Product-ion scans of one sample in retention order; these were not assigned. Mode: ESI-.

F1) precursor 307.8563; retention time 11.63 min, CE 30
129.8806:100

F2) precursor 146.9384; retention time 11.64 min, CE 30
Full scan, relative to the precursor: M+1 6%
111.8778:100

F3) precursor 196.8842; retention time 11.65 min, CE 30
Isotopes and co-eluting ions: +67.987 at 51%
152.8967:100

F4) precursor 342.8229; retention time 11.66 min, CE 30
152.8943:100

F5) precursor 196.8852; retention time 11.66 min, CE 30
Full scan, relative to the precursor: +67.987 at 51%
152.8956:100

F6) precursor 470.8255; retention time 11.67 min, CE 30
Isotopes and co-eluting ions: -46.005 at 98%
146.9377:100

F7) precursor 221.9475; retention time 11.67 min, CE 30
101.9391:100

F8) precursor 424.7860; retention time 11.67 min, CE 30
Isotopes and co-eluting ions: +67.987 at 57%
206.8508:100

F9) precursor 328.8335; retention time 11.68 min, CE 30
138.9078:100; 152.9134:82; 164.8498:57

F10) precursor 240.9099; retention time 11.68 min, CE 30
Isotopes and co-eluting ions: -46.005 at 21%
148.8993:84; 150.9147:100

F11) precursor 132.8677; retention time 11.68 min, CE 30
121.0644:100

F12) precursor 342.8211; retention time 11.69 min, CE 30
136.9077:50; 152.8943:100

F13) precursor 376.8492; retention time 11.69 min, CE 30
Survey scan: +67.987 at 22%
130.8881:18; 174.8794:100

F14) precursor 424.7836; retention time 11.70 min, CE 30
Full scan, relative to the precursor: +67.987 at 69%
268.8510:100

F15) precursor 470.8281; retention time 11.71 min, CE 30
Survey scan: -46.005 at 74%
146.9362:100

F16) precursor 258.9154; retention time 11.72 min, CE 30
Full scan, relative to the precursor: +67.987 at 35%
102.9483:100

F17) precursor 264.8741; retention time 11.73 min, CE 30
152.8945:100

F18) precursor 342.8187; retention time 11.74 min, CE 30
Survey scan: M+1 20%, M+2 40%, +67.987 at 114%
152.8951:100

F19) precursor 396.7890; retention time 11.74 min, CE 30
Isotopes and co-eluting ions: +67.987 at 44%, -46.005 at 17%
194.6376:100

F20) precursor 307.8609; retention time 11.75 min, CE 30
129.8794:83; 173.8724:100

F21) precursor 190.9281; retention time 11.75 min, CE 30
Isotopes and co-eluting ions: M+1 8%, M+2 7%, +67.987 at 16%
100.9325:74; 102.9477:100

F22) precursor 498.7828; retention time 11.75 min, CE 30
365.9241:100

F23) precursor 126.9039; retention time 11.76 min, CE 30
126.9042:100

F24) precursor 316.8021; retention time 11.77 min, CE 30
102.9463:47; 126.8791:100

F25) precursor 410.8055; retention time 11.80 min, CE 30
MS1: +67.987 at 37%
342.1113:100

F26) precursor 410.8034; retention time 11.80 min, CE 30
130.8868:100; 324.2663:81

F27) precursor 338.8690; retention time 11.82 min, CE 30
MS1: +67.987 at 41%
102.9485:100

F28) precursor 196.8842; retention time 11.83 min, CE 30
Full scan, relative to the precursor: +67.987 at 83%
152.8951:100

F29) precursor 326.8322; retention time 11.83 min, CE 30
102.9478:47; 136.9101:100

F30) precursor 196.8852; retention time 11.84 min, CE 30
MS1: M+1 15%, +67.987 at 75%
102.5731:55; 152.8964:100

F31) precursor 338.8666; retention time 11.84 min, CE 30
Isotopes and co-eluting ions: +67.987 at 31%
102.9479:88; 130.8879:100

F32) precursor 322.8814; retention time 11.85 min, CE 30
150.1459:100

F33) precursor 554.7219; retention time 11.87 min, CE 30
538.7609:100

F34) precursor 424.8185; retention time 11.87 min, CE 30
268.8523:100

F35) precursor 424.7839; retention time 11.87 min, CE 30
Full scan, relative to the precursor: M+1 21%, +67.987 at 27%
216.7324:27; 250.8412:87; 268.8501:100

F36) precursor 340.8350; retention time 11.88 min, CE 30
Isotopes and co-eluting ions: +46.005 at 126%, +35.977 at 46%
102.9478:100

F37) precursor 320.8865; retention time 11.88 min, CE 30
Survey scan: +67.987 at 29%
102.9500:85; 174.9523:100

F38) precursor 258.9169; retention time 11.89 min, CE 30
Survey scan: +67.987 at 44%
102.9491:100

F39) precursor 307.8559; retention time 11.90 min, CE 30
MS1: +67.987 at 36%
129.8793:100

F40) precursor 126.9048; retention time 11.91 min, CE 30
126.9050:100

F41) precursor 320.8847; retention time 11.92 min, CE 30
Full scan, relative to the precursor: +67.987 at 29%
146.9604:100; 147.0165:26

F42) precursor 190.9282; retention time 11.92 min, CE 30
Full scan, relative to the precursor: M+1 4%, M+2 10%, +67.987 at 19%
100.9313:85; 102.9479:100

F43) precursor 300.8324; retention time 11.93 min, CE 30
133.8993:100

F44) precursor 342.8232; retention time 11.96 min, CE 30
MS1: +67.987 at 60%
152.8938:100

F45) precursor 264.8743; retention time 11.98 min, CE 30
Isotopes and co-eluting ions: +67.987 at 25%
152.8939:100

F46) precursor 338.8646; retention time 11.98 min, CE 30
102.9487:100

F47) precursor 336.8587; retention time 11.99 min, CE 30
102.9476:100

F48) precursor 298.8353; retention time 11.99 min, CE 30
126.9049:100

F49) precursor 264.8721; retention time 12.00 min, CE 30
152.8942:100

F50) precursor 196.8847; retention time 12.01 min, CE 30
152.8966:100

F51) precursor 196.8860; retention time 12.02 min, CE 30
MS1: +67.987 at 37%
152.8936:100

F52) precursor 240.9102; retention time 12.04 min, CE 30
150.9135:100; 177.7020:47

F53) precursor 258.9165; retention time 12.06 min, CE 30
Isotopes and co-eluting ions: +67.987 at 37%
102.9486:100

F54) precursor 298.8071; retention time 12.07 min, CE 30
126.9046:100; 162.8335:27

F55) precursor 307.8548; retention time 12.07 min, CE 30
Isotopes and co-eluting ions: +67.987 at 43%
129.8798:100; 173.8670:85

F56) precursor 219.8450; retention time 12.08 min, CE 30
166.8659:100

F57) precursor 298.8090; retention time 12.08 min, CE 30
126.9048:100

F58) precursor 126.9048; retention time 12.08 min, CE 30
126.9048:100

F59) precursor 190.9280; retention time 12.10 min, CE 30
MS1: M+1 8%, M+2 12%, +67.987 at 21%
102.9488:100

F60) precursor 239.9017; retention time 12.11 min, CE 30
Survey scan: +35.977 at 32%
221.5180:100

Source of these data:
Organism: Ipomoea batatas
Acquired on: Shimadzu LCMS-9030
Extract: 80% methanol
Material: leaves
Strain: Atacama
Method: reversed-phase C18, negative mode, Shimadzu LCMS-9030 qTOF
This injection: chromatography: Reversed phase; Shim pack Velox C18 (100 x 2.1 mm, 2.7 um); number: 1
Study: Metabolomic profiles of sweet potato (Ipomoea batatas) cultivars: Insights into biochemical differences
